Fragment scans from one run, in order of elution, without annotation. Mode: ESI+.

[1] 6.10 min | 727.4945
129.070 [40]
129.088 [50]
156.099 [41]
196.134 [46]
300.161 [45]
310.096 [42]
335.124 [46]
344.902 [40]
360.168 [44]
399.167 [44]
532.213 [45]
596.332 [100]
661.830 [41]
715.187 [40]

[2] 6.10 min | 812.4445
184.100 [50]
248.130 [44]
265.095 [48]
535.280 [44]
596.320 [56]
597.323 [48]
628.299 [48]
645.264 [46]
794.408 [52]
796.405 [74]
809.406 [86]
810.337 [44]
810.405 [77]
810.563 [100]

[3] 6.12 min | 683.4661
121.060 [52]
124.041 [50]
209.107 [61]
328.142 [50]
350.141 [52]
353.138 [60]
445.722 [51]
596.324 [100]
597.328 [76]
640.777 [50]
668.343 [50]
670.303 [50]
675.856 [57]
681.268 [50]

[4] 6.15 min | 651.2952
196.128 [51]
214.154 [49]
226.042 [59]
244.139 [82]
249.085 [79]
282.101 [64]
415.998 [56]
454.530 [45]
540.275 [54]
630.301 [100]
631.301 [64]
633.252 [55]
635.246 [46]
648.291 [56]

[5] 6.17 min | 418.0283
109.928 [2]
139.030 [2]
156.057 [2]
170.917 [2]
201.028 [2]
213.060 [2]
247.920 [2]
278.163 [2]
380.678 [2]
393.687 [2]
400.967 [2]
414.999 [3]
416.010 [100]
416.241 [3]

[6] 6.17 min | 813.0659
416.011 [55]
417.012 [13]
418.008 [100]
419.010 [20]
420.005 [43]
421.008 [6]
422.000 [8]
423.003 [2]

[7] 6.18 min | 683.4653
216.102 [50]
228.077 [48]
239.017 [52]
248.042 [49]
264.121 [45]
288.920 [55]
291.196 [56]
394.023 [47]
597.423 [44]
631.236 [46]
640.818 [44]
668.353 [100]
679.478 [48]
681.170 [53]

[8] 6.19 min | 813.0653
416.010 [57]
417.014 [13]
418.008 [100]
419.010 [18]
420.005 [45]
421.006 [9]
422.001 [7]
423.001 [1]

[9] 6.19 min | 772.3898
321.139 [48]
406.194 [40]
442.172 [43]
474.197 [60]
517.234 [48]
521.228 [48]
633.274 [44]
675.295 [100]
700.276 [43]
728.331 [100]
730.322 [64]
736.365 [76]
752.382 [77]
770.385 [49]

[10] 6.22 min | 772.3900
116.067 [71]
249.084 [57]
307.130 [56]
420.013 [61]
457.250 [57]
517.234 [96]
630.292 [72]
633.262 [60]
675.299 [63]
728.332 [97]
736.372 [100]
754.332 [57]
755.381 [60]
770.369 [99]

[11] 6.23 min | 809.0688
416.010 [100]
417.013 [16]
418.007 [98]
419.011 [12]
420.003 [27]
421.010 [2]
612.505 [1]
614.512 [1]

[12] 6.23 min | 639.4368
120.081 [72]
133.069 [100]
200.098 [88]
279.163 [71]
324.087 [84]
410.048 [96]
413.992 [75]
442.187 [72]
443.992 [79]
446.012 [97]
579.559 [72]
617.712 [76]
637.220 [71]
637.451 [75]

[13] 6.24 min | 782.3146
352.116 [19]
388.094 [57]
390.097 [25]
392.090 [16]
394.028 [45]
416.008 [89]
417.011 [20]
418.007 [100]
419.009 [18]
420.005 [49]
661.247 [25]
746.302 [35]
747.303 [28]
748.304 [15]

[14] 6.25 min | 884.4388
417.997 [71]
420.000 [61]
421.114 [61]
452.982 [61]
484.055 [100]
633.255 [64]
647.265 [64]
826.350 [71]
834.350 [69]
840.414 [64]
866.366 [86]
866.417 [86]
866.462 [98]
867.481 [60]

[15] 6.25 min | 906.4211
140.994 [50]
270.996 [50]
327.021 [59]
415.985 [65]
424.258 [55]
476.033 [100]
477.014 [57]
477.043 [49]
478.032 [69]
480.028 [77]
805.378 [53]
806.366 [48]
890.365 [60]
890.455 [47]

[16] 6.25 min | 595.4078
155.064 [50]
196.089 [48]
201.048 [49]
247.106 [49]
263.140 [75]
286.324 [57]
363.186 [100]
433.294 [72]
439.883 [54]
470.957 [53]
497.273 [72]
509.269 [80]
513.216 [56]
584.943 [50]

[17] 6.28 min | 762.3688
339.152 [24]
396.024 [10]
398.019 [10]
451.202 [14]
468.169 [10]
516.231 [14]
517.236 [11]
579.209 [10]
585.251 [15]
633.254 [12]
651.267 [100]
652.266 [28]
653.260 [17]
726.350 [14]

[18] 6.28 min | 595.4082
120.075 [65]
189.071 [68]
215.090 [63]
263.145 [64]
285.174 [69]
331.167 [69]
363.182 [100]
387.245 [68]
440.147 [65]
495.242 [73]
497.712 [73]
499.179 [64]
514.222 [71]
533.757 [80]

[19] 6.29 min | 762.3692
339.149 [35]
516.232 [25]
517.238 [18]
585.256 [14]
587.254 [13]
595.201 [12]
615.279 [15]
651.263 [100]
652.269 [35]
653.267 [59]
654.262 [15]
677.285 [17]
718.322 [15]
750.366 [17]

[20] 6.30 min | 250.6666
139.053 [100]
153.024 [60]
155.084 [75]
158.082 [61]
164.140 [54]
175.077 [55]
180.103 [76]
182.096 [62]
194.102 [62]
196.062 [68]
205.058 [79]
206.085 [56]
207.158 [55]
217.124 [67]

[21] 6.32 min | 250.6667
152.935 [96]
155.089 [95]
165.016 [71]
169.064 [71]
172.101 [78]
180.071 [93]
185.032 [98]
189.088 [100]
190.099 [78]
191.063 [80]
206.087 [71]
220.081 [75]
233.045 [80]
243.266 [82]

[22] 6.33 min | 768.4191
340.155 [14]
420.186 [16]
455.243 [16]
653.262 [17]
654.273 [21]
679.294 [19]
681.280 [16]
722.263 [26]
750.366 [30]
751.382 [26]
753.354 [16]
764.332 [100]
765.335 [99]
766.335 [40]

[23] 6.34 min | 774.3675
356.148 [41]
380.208 [41]
412.126 [43]
448.271 [45]
573.285 [41]
722.260 [62]
724.269 [74]
752.341 [49]
753.384 [50]
758.318 [100]
758.429 [51]
760.328 [42]
771.482 [48]
772.478 [62]

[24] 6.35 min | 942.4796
324.029 [8]
444.135 [8]
484.337 [100]
485.340 [22]
486.334 [9]
605.913 [8]
662.327 [9]
672.275 [9]
854.343 [8]
866.392 [9]
876.385 [8]
890.387 [8]
908.504 [8]
940.424 [44]

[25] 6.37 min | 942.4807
480.051 [27]
484.050 [30]
484.333 [39]
485.341 [24]
563.251 [22]
661.331 [22]
794.341 [26]
854.327 [29]
854.364 [22]
856.333 [27]
884.385 [22]
922.409 [43]
924.417 [23]
940.422 [100]

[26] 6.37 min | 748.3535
224.091 [56]
226.951 [46]
321.137 [64]
339.153 [60]
363.144 [51]
460.201 [100]
461.199 [69]
495.198 [83]
653.273 [58]
712.337 [67]
726.336 [65]
732.321 [53]
744.354 [48]
745.365 [47]

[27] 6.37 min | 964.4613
116.065 [10]
453.284 [11]
500.153 [9]
865.367 [11]
876.322 [32]
877.330 [14]
900.440 [10]
944.391 [13]
945.393 [11]
946.414 [23]
950.404 [10]
960.539 [12]
961.490 [10]
962.406 [100]

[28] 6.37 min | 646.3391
116.074 [12]
153.120 [16]
224.044 [22]
226.042 [16]
244.129 [22]
245.137 [18]
280.110 [20]
281.110 [15]
344.147 [15]
560.306 [15]
628.297 [100]
629.305 [18]
630.292 [30]
631.302 [13]

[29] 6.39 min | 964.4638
220.956 [9]
761.300 [11]
780.795 [9]
814.327 [10]
816.312 [8]
849.329 [9]
863.367 [9]
876.331 [36]
876.449 [8]
877.333 [17]
878.320 [12]
944.386 [17]
946.433 [13]
962.404 [100]

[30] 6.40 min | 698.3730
173.131 [8]
268.171 [11]
270.180 [8]
296.162 [18]
306.158 [9]
308.165 [8]
314.179 [8]
328.189 [7]
332.137 [13]
449.199 [8]
680.328 [100]
681.333 [38]
682.329 [55]
683.332 [15]

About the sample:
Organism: Cyanobacteria
Instrument: maXis
Preparation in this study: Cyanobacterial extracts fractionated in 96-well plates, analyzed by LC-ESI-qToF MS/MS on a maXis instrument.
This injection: method: LC-ESI-qToF MS/MS, maXis
Data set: Cyanobacteria
Accession: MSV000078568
